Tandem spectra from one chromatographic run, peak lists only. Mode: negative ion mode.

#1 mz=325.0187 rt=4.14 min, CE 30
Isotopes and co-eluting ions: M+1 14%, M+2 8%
53.084 Th / 992, 104.892 Th / 979, 132.728 Th / 999, 145.026 Th / 995, 259.517 Th / 802

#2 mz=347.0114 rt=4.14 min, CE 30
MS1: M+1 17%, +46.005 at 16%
63.627 Th / 563, 108.412 Th / 479, 188.011 Th / 576, 347.012 Th / 999

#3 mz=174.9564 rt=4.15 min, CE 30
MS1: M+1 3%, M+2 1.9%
44.998 Th / 243, 112.049 Th / 72, 118.967 Th / 75, 130.060 Th / 87, 146.962 Th / 999, 174.956 Th / 78

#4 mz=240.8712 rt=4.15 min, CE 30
65.005 Th / 313, 159.104 Th / 341, 173.046 Th / 474, 240.871 Th / 999

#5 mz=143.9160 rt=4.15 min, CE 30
86.007 Th / 44, 99.926 Th / 999, 143.916 Th / 278

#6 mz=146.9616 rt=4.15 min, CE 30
40.071 Th / 469, 44.799 Th / 438, 47.637 Th / 442, 59.685 Th / 451, 69.508 Th / 440, 86.368 Th / 440, 102.934 Th / 650, 114.736 Th / 454, 117.761 Th / 465, 118.967 Th / 999, 138.028 Th / 523

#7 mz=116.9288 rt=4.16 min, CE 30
73.030 Th / 11, 99.926 Th / 19, 116.929 Th / 999

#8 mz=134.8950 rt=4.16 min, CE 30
134.048 Th / 51, 134.866 Th / 90, 134.895 Th / 999, 135.032 Th / 22, 135.045 Th / 24

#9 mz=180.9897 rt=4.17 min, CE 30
55.282 Th / 914, 80.179 Th / 871, 80.345 Th / 999, 93.662 Th / 852, 105.281 Th / 952

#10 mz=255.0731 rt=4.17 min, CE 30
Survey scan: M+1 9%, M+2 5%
98.025 Th / 709, 165.196 Th / 500, 237.871 Th / 999

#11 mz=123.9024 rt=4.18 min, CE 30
94.030 Th / 82, 95.014 Th / 26, 96.045 Th / 22, 123.903 Th / 999

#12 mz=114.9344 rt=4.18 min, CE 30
41.679 Th / 47, 71.014 Th / 51, 72.327 Th / 50, 75.265 Th / 48, 114.934 Th / 999

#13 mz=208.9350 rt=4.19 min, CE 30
55.633 Th / 825, 172.996 Th / 999

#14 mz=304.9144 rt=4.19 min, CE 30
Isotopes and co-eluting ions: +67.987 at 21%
61.315 Th / 221, 63.855 Th / 231, 94.166 Th / 239, 108.448 Th / 214, 111.657 Th / 218, 117.533 Th / 235, 146.962 Th / 330, 174.957 Th / 999, 298.887 Th / 280

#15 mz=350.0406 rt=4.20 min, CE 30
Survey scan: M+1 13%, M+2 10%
55.464 Th / 679, 55.467 Th / 618, 61.989 Th / 999, 101.244 Th / 621, 302.563 Th / 521, 318.643 Th / 615

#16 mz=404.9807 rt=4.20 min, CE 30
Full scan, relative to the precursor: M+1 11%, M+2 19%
123.930 Th / 999, 178.103 Th / 789, 210.242 Th / 866, 397.056 Th / 759

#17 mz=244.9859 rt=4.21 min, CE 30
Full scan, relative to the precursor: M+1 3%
119.949 Th / 42, 154.947 Th / 110, 180.969 Th / 55, 180.990 Th / 999

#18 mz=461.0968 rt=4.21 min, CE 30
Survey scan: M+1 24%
62.505 Th / 869, 66.397 Th / 859, 68.226 Th / 876, 92.698 Th / 759, 99.246 Th / 985, 205.384 Th / 852, 228.586 Th / 999, 323.932 Th / 883

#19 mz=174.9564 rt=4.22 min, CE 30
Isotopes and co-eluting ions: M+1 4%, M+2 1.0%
44.998 Th / 224, 105.142 Th / 49, 112.049 Th / 58, 146.962 Th / 999, 174.958 Th / 56

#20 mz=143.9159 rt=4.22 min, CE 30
80.441 Th / 57, 80.517 Th / 61, 88.482 Th / 61, 99.926 Th / 999, 143.916 Th / 395

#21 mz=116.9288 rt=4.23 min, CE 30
73.030 Th / 10, 99.926 Th / 20, 116.929 Th / 999

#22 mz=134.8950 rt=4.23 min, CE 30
134.048 Th / 49, 134.867 Th / 85, 134.895 Th / 999, 134.939 Th / 5, 135.032 Th / 20, 135.046 Th / 30

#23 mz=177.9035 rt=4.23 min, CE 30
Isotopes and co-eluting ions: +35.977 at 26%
41.517 Th / 426, 51.416 Th / 388, 65.255 Th / 378, 79.510 Th / 361, 116.144 Th / 374, 126.579 Th / 394, 143.744 Th / 431, 177.904 Th / 999

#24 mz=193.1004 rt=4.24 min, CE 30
80.975 Th / 182, 122.017 Th / 161, 159.918 Th / 159, 174.885 Th / 223, 174.901 Th / 999, 175.040 Th / 234, 193.101 Th / 412

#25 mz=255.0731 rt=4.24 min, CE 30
237.872 Th / 999

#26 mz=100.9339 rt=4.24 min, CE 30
57.035 Th / 85, 73.030 Th / 260, 100.934 Th / 999

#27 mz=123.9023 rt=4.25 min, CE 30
53.056 Th / 76, 71.876 Th / 82, 94.030 Th / 119, 123.903 Th / 999

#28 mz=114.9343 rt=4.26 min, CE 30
43.554 Th / 42, 50.979 Th / 49, 53.448 Th / 45, 59.622 Th / 51, 71.014 Th / 50, 71.542 Th / 49, 93.618 Th / 49, 96.225 Th / 47, 114.934 Th / 999

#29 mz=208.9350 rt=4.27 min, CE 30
64.898 Th / 659, 67.019 Th / 755, 75.052 Th / 545, 76.971 Th / 999, 139.956 Th / 585, 162.138 Th / 570

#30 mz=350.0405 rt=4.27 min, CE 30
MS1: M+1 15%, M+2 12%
61.989 Th / 999, 74.396 Th / 762, 89.776 Th / 831, 197.852 Th / 862

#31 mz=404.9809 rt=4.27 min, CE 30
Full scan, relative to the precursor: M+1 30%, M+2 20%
67.024 Th / 947, 75.946 Th / 968, 88.506 Th / 950, 89.617 Th / 920, 229.318 Th / 925, 245.205 Th / 999

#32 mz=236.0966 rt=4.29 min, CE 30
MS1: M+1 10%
68.935 Th / 347, 79.958 Th / 430, 153.877 Th / 314, 172.136 Th / 488, 236.098 Th / 999

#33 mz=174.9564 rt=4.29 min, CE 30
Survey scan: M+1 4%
44.998 Th / 293, 146.962 Th / 999, 174.956 Th / 70

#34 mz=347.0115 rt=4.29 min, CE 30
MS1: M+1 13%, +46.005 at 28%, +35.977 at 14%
53.258 Th / 518, 57.126 Th / 350, 61.385 Th / 365, 64.476 Th / 349, 66.278 Th / 399, 93.957 Th / 494, 130.785 Th / 412, 328.481 Th / 423, 347.014 Th / 999

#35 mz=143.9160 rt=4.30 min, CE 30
84.985 Th / 95, 99.926 Th / 999, 143.916 Th / 352

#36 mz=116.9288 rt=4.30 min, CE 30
73.030 Th / 12, 99.926 Th / 20, 116.929 Th / 999

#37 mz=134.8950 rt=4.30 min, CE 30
107.036 Th / 5, 134.895 Th / 999

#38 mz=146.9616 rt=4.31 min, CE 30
42.984 Th / 275, 44.998 Th / 403, 102.934 Th / 657, 118.967 Th / 999

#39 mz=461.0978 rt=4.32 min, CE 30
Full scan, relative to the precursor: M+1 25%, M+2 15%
76.151 Th / 719, 88.246 Th / 999, 140.427 Th / 857, 173.045 Th / 952, 210.257 Th / 811, 263.108 Th / 864, 291.427 Th / 755

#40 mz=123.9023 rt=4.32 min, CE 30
94.030 Th / 189, 115.078 Th / 86, 123.903 Th / 999

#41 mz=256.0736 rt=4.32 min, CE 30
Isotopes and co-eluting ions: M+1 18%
53.668 Th / 862, 86.313 Th / 879, 132.932 Th / 828, 223.363 Th / 999

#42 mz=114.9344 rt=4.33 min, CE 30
45.448 Th / 69, 86.277 Th / 73, 88.435 Th / 63, 114.934 Th / 999

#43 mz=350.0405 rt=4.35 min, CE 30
59.434 Th / 94, 61.988 Th / 999, 116.929 Th / 433, 162.309 Th / 91, 177.223 Th / 97

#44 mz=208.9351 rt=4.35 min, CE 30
51.683 Th / 999, 191.056 Th / 998

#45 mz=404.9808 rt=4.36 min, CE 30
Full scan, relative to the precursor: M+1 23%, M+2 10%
54.849 Th / 782, 56.152 Th / 934, 56.672 Th / 749, 64.470 Th / 999, 73.447 Th / 780, 78.255 Th / 905, 97.392 Th / 799, 196.138 Th / 855

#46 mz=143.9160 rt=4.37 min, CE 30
99.926 Th / 999, 128.093 Th / 86, 143.916 Th / 245

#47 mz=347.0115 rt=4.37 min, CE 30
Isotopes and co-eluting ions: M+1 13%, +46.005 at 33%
126.112 Th / 345, 135.757 Th / 379, 138.585 Th / 365, 181.734 Th / 375, 239.172 Th / 415, 347.014 Th / 999

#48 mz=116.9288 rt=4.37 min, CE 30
73.030 Th / 14, 99.926 Th / 17, 116.929 Th / 999

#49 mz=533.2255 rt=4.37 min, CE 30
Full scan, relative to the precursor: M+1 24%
87.713 Th / 773, 90.707 Th / 855, 132.424 Th / 897, 139.080 Th / 758, 144.989 Th / 999

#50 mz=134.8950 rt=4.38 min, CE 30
92.026 Th / 5, 134.895 Th / 999

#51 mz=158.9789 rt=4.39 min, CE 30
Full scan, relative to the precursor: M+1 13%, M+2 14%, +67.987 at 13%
114.989 Th / 545, 130.164 Th / 265, 130.984 Th / 999, 133.954 Th / 271

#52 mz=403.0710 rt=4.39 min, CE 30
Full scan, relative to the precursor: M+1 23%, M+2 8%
116.929 Th / 999, 199.970 Th / 248, 303.953 Th / 268, 364.757 Th / 291

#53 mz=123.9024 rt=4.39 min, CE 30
74.629 Th / 109, 123.902 Th / 999

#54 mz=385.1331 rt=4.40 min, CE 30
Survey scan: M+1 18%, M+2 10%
54.660 Th / 828, 80.696 Th / 925, 83.912 Th / 999, 92.814 Th / 880, 136.279 Th / 989, 179.564 Th / 896, 216.562 Th / 887

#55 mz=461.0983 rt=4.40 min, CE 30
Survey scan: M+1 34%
55.059 Th / 862, 68.631 Th / 937, 74.814 Th / 884, 94.567 Th / 853, 124.747 Th / 999, 175.731 Th / 898, 343.605 Th / 856

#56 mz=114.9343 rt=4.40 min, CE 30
44.092 Th / 58, 49.555 Th / 74, 52.276 Th / 61, 72.869 Th / 61, 93.157 Th / 68, 114.934 Th / 999

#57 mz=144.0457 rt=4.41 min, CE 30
99.926 Th / 999, 100.935 Th / 78, 144.046 Th / 609

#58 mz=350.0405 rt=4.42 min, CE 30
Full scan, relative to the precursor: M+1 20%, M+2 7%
61.988 Th / 999, 95.486 Th / 115, 116.929 Th / 641, 127.289 Th / 102

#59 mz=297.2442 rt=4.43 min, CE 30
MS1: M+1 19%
54.671 Th / 187, 297.246 Th / 999

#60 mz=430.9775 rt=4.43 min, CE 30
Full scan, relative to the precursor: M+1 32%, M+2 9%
60.532 Th / 348, 68.946 Th / 318, 71.426 Th / 340, 76.350 Th / 385, 77.500 Th / 347, 116.929 Th / 999, 349.378 Th / 427

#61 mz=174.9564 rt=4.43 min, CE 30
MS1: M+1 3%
44.998 Th / 257, 73.875 Th / 51, 118.968 Th / 91, 129.021 Th / 45, 130.059 Th / 91, 146.962 Th / 999, 174.957 Th / 89

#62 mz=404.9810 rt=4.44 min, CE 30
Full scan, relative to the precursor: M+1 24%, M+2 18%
56.466 Th / 940, 115.769 Th / 931, 148.654 Th / 848, 154.039 Th / 999, 231.139 Th / 899, 336.374 Th / 859

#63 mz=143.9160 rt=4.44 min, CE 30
71.452 Th / 57, 99.926 Th / 999, 121.651 Th / 71, 122.625 Th / 70, 143.916 Th / 195

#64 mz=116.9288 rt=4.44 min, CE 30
73.030 Th / 12, 99.926 Th / 20, 116.929 Th / 999

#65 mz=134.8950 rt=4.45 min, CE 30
134.048 Th / 72, 134.867 Th / 79, 134.895 Th / 999, 134.938 Th / 6, 135.032 Th / 24, 135.046 Th / 21

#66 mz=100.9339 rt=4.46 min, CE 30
55.019 Th / 13, 57.035 Th / 87, 59.014 Th / 127, 73.030 Th / 409, 100.934 Th / 999

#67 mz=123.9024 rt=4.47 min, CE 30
47.328 Th / 87, 59.141 Th / 88, 94.030 Th / 185, 114.576 Th / 94, 123.903 Th / 999

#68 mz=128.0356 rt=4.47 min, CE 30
41.999 Th / 273, 128.036 Th / 999

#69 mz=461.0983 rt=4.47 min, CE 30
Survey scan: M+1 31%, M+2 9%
61.948 Th / 763, 76.086 Th / 788, 128.046 Th / 731, 173.047 Th / 999, 178.953 Th / 919

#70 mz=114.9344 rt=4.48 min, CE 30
44.606 Th / 50, 47.496 Th / 70, 63.095 Th / 57, 67.364 Th / 53, 79.331 Th / 56, 101.810 Th / 58, 114.934 Th / 999

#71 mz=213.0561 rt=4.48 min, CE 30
55.870 Th / 97, 213.056 Th / 999

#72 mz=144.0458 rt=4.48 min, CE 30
99.926 Th / 999, 100.926 Th / 44, 100.934 Th / 71, 144.046 Th / 878

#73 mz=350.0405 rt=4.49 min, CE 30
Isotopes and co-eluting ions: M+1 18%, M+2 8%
61.988 Th / 999, 116.929 Th / 599, 157.801 Th / 113, 265.020 Th / 86, 344.310 Th / 106

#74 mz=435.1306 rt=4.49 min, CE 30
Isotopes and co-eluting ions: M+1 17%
71.317 Th / 867, 145.471 Th / 984, 162.894 Th / 999, 194.188 Th / 978, 255.572 Th / 903, 255.626 Th / 966

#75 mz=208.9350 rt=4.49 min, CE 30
61.606 Th / 772, 64.368 Th / 841, 65.813 Th / 769, 70.807 Th / 672, 74.850 Th / 762, 92.033 Th / 781, 191.056 Th / 999

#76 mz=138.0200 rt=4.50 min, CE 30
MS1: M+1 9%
65.999 Th / 105, 138.020 Th / 999

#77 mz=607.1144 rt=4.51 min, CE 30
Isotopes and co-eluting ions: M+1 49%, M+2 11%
78.181 Th / 62, 83.475 Th / 76, 116.929 Th / 999, 148.396 Th / 88, 166.110 Th / 67, 237.387 Th / 63

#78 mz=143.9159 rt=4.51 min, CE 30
46.996 Th / 65, 99.926 Th / 999, 100.934 Th / 69, 143.916 Th / 310

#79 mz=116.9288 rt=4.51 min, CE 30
73.030 Th / 10, 99.926 Th / 20, 116.929 Th / 999

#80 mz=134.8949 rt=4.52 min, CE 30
99.926 Th / 8, 134.895 Th / 999

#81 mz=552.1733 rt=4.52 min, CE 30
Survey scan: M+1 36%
65.699 Th / 645, 151.972 Th / 612, 327.124 Th / 999, 505.806 Th / 768

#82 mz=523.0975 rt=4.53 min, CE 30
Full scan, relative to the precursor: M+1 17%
66.053 Th / 347, 93.085 Th / 354, 124.947 Th / 336, 299.050 Th / 347, 319.057 Th / 999, 339.061 Th / 537, 343.041 Th / 320, 457.446 Th / 364

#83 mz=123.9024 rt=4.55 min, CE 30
47.902 Th / 87, 49.996 Th / 94, 66.050 Th / 86, 70.009 Th / 100, 94.030 Th / 125, 123.903 Th / 999

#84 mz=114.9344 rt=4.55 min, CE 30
72.710 Th / 78, 84.946 Th / 64, 101.488 Th / 60, 112.545 Th / 59, 114.934 Th / 999

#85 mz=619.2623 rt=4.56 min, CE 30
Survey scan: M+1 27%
85.030 Th / 569, 94.926 Th / 252, 103.040 Th / 999, 264.966 Th / 254, 518.441 Th / 339, 616.624 Th / 340

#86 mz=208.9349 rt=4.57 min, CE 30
66.820 Th / 517, 74.375 Th / 472, 76.970 Th / 999, 98.479 Th / 496, 144.590 Th / 385, 150.751 Th / 433, 191.058 Th / 670

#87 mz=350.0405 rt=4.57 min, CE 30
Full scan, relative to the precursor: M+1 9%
50.362 Th / 850, 68.679 Th / 999, 73.915 Th / 835, 78.492 Th / 891, 88.287 Th / 933, 177.486 Th / 949, 212.935 Th / 788

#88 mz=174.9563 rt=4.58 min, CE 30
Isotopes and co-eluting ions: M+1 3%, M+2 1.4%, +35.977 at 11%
40.912 Th / 40, 44.998 Th / 237, 112.049 Th / 77, 118.967 Th / 83, 146.962 Th / 999, 174.957 Th / 62

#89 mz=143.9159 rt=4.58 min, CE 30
41.056 Th / 56, 99.926 Th / 999, 143.916 Th / 251

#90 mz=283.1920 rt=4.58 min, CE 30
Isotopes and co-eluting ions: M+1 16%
265.181 Th / 644, 283.193 Th / 999

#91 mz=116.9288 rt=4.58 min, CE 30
73.030 Th / 10, 99.926 Th / 22, 116.929 Th / 999

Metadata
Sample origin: Thermus thermophilus
MS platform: Thermo Orbitrap Exploris 120
Material: sterilized milk culture
Treatment: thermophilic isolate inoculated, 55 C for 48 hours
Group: thermophile
Method: negative ion mode
Strain: isolate AR1
Sample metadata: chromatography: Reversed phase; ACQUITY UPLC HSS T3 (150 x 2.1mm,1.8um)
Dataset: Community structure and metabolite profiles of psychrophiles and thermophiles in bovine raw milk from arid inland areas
